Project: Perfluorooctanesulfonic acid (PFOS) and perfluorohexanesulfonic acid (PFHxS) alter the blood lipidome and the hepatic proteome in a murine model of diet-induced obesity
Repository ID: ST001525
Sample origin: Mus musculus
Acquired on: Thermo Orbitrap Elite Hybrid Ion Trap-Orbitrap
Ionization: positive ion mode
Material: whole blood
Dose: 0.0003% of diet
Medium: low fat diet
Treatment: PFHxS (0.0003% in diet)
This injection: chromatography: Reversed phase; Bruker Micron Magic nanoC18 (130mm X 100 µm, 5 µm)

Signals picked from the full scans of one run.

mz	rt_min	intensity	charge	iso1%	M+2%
1004.242	45.60	4.7e3	-	-	-
1154.279	45.60	3.8e3	1	74	30
527.158	45.60	3.1e3	1	30	26
1078.261	45.60	2.9e3	-	-	-
1300.318	45.60	2.1e3	-	-	-
1225.298	45.60	1.7e3	-	-	-
851.250	45.60	1.7e3	-	-	-
1080.261	45.60	1.6e3	1	47	-
1299.318	45.60	1.5e3	-	-	-
767.134	45.60	1.4e3	1	52	-
617.117	45.60	1.3e3	-	-	-
354.704	45.60	1.1e3	-	-	-
984.273	45.60	1.1e3	-	-	-
753.173	45.60	8.6e2	-	-	-
354.636	45.60	8.5e2	-	-	-
529.121	45.60	6.5e2	-	-	-
678.176	45.66	1.2e3	-	-	-
538.143	45.66	1.1e3	-	-	-
427.074	45.66	8.5e2	-	-	-
397.347	45.66	7.1e2	-	-	-
1146.324	45.73	3.8e3	1	108	-
782.567	45.73	2.7e3	1	52	29
381.298	45.73	2.0e3	-	-	-
759.571	45.73	1.4e3	-	-	-
384.951	45.73	1.4e3	-	-	-
1294.362	45.73	1.1e3	-	-	-
985.231	45.73	9.2e2	-	-	-
730.139	45.73	7.4e2	-	-	-
355.566	45.73	6.8e2	-	-	-
832.239	45.79	8.6e3	1	80	54
369.351	45.79	6.3e3	1	27	-
638.092	45.79	5.9e3	-	-	-
725.162	45.79	5.8e3	1	63	-
857.184	45.79	5.6e3	1	71	51
1148.324	45.79	5.0e3	1	47	28
980.276	45.79	4.7e3	1	84	63
601.308	45.79	4.3e3	1	49	-
639.627	45.79	4.0e3	1	34	-
506.086	45.79	4.0e3	-	-	-
1265.321	45.79	3.9e3	-	-	-
411.133	45.79	3.7e3	-	-	-
507.083	45.79	3.4e3	-	-	-
385.117	45.79	3.2e3	-	-	-
608.987	45.79	3.1e3	-	-	-
788.615	45.79	3.0e3	1	54	-
523.261	45.79	2.8e3	-	-	-
697.058	45.79	2.8e3	-	-	-
1077.261	45.79	2.7e3	-	-	-
552.018	45.79	2.7e3	-	-	-
475.039	45.79	2.6e3	1	37	-
1021.237	45.79	2.6e3	-	-	-
595.135	45.79	2.5e3	-	-	-
430.388	45.79	2.2e3	-	-	-
734.568	45.79	2.1e3	1	42	-
1098.257	45.79	2.0e3	-	-	-
931.202	45.79	2.0e3	1	87	62
565.053	45.79	1.9e3	-	-	-
593.596	45.79	1.9e3	-	-	-
634.647	45.79	1.8e3	1	60	-
1301.317	45.79	1.7e3	-	-	-
565.565	45.79	1.6e3	-	-	-
610.985	45.79	1.6e3	-	-	-
1072.305	45.79	1.6e3	1	105	85
713.108	45.79	1.5e3	-	-	-
413.267	45.79	1.5e3	-	-	-
354.609	45.79	1.5e3	-	-	-
1222.343	45.79	1.4e3	-	-	-
699.057	45.79	1.2e3	-	-	-
355.438	45.79	1.1e3	-	-	-
354.797	45.79	1.1e3	-	-	-
355.389	45.79	1.1e3	-	-	-
693.152	45.79	1.1e3	-	-	-
1303.315	45.79	1.1e3	-	-	-
463.948	45.79	1.1e3	-	-	-
429.510	45.79	1.0e3	-	-	-
550.627	45.79	1.0e3	-	-	-
876.179	45.79	9.9e2	1	83	84
986.232	45.79	9.9e2	-	-	-
1220.343	45.79	9.9e2	1	109	-
771.077	45.79	9.8e2	1	79	-
428.583	45.79	9.7e2	-	-	-
1170.276	45.79	9.6e2	-	-	-
355.375	45.79	9.6e2	-	-	-
531.101	45.79	9.6e2	-	-	-
577.089	45.79	9.5e2	-	-	-
778.230	45.79	9.5e2	-	-	-
354.628	45.79	8.9e2	-	-	-
1119.281	45.79	8.9e2	-	-	-
386.969	45.79	8.6e2	-	-	-
1169.274	45.79	8.1e2	-	-	-
1022.286	45.79	7.9e2	-	-	-
367.299	45.79	7.9e2	-	-	-
507.065	45.79	7.8e2	-	-	-
369.049	45.79	7.6e2	-	-	-
355.572	45.79	7.6e2	-	-	-
354.542	45.79	7.5e2	-	-	-
785.129	45.79	7.3e2	-	-	-
1297.362	45.79	7.3e2	-	-	-
616.637	45.79	7.0e2	-	-	-
517.050	45.79	6.6e2	-	-	-
543.134	45.87	2.1e3	1	53	-
626.037	45.87	1.0e3	-	-	-
473.023	45.87	8.0e2	-	-	-
354.603	45.94	1.3e3	-	-	-
354.751	45.94	1.2e3	-	-	-
429.517	45.94	1.1e3	-	-	-
384.987	45.94	9.8e2	-	-	-
428.575	45.94	7.0e2	-	-	-
399.039	45.94	6.9e2	-	-	-
1243.293	45.94	6.8e2	1	106	-
355.338	46.04	9.6e2	-	-	-
429.455	46.04	8.8e2	-	-	-
355.346	46.04	7.5e2	-	-	-
354.560	46.04	7.4e2	-	-	-
429.716	46.08	7.6e2	-	-	-
354.715	46.08	6.7e2	-	-	-
354.649	46.11	1.2e3	-	-	-
429.662	46.11	1.2e3	-	-	-
354.723	46.11	8.6e2	-	-	-
428.478	46.11	8.2e2	-	-	-
428.558	46.11	7.7e2	-	-	-
355.521	46.11	7.6e2	-	-	-
428.488	46.11	7.0e2	-	-	-
428.736	46.16	1.9e3	-	-	-
429.438	46.16	1.4e3	-	-	-
429.735	46.16	1.1e3	-	-	-
363.028	46.16	8.0e2	-	-	-
429.599	46.24	1.4e3	-	-	-
428.510	46.24	9.4e2	-	-	-
524.265	46.24	9.2e2	-	-	-
355.509	46.24	8.1e2	-	-	-
354.545	46.24	7.9e2	-	-	-
355.591	46.24	7.3e2	-	-	-
429.675	46.24	7.3e2	-	-	-
355.505	46.30	9.9e2	-	-	-
428.706	46.30	8.9e2	-	-	-
429.495	46.30	6.6e2	-	-	-
355.433	46.34	7.8e2	-	-	-
414.270	46.36	1.4e3	-	-	-
393.297	46.42	1.4e3	-	-	-
693.151	46.42	7.1e2	-	-	-
527.158	46.48	3.2e3	-	-	-
354.772	46.48	8.2e2	-	-	-
398.117	46.48	7.7e2	-	-	-
781.185	46.53	8.3e3	1	52	39
1003.241	46.53	6.8e3	1	93	77
1151.279	46.53	6.5e3	1	112	-
480.205	46.53	6.1e3	1	37	-
381.298	46.53	6.0e3	1	25	-
443.104	46.53	3.7e3	1	28	-
593.155	46.53	3.5e3	1	52	-
758.567	46.53	3.0e3	-	-	-
998.286	46.53	2.9e3	-	-	-
475.039	46.53	2.7e3	-	-	-
1078.261	46.53	2.7e3	1	94	54
1299.317	46.53	2.1e3	1	86	-
1000.285	46.53	2.1e3	-	-	-
1225.298	46.53	2.0e3	1	107	-
906.257	46.53	1.9e3	-	-	-
354.666	46.53	1.9e3	-	-	-
1302.316	46.53	1.8e3	1	69	-
745.189	46.53	1.8e3	-	-	-
640.089	46.53	1.7e3	-	-	-
429.709	46.53	1.6e3	-	-	-
428.471	46.53	1.6e3	-	-	-
723.140	46.53	1.6e3	-	-	-
429.534	46.53	1.6e3	-	-	-
355.540	46.53	1.6e3	-	-	-
354.775	46.53	1.5e3	-	-	-
354.604	46.53	1.5e3	-	-	-
715.087	46.53	1.4e3	-	-	-
428.637	46.53	1.4e3	-	-	-
429.470	46.53	1.3e3	-	-	-
428.669	46.53	1.2e3	-	-	-
728.161	46.53	1.2e3	-	-	-
777.231	46.53	1.1e3	-	-	-
778.228	46.53	1.1e3	-	-	-
354.579	46.53	1.1e3	-	-	-
519.102	46.53	1.1e3	-	-	-
1294.361	46.53	1.1e3	1	95	97
384.042	46.53	1.0e3	-	-	-
429.487	46.53	1.0e3	-	-	-
354.567	46.53	9.4e2	-	-	-
366.364	46.53	9.0e2	-	-	-
442.011	46.53	9.0e2	-	-	-
355.546	46.53	8.9e2	-	-	-
951.195	46.53	8.8e2	-	-	-
985.231	46.53	8.8e2	-	-	-
523.132	46.53	8.4e2	-	-	-
1170.275	46.53	8.0e2	-	-	-
404.943	46.53	7.7e2	-	-	-
802.160	46.53	7.7e2	-	-	-
582.101	46.53	7.4e2	-	-	-
595.135	46.61	8.5e3	-	-	-
619.115	46.61	5.1e3	-	-	-
463.130	46.61	2.7e3	-	-	-
693.115	46.61	2.0e3	1	63	-
355.405	46.61	1.7e3	-	-	-
677.174	46.61	1.3e3	-	-	-
636.162	46.61	1.3e3	-	-	-
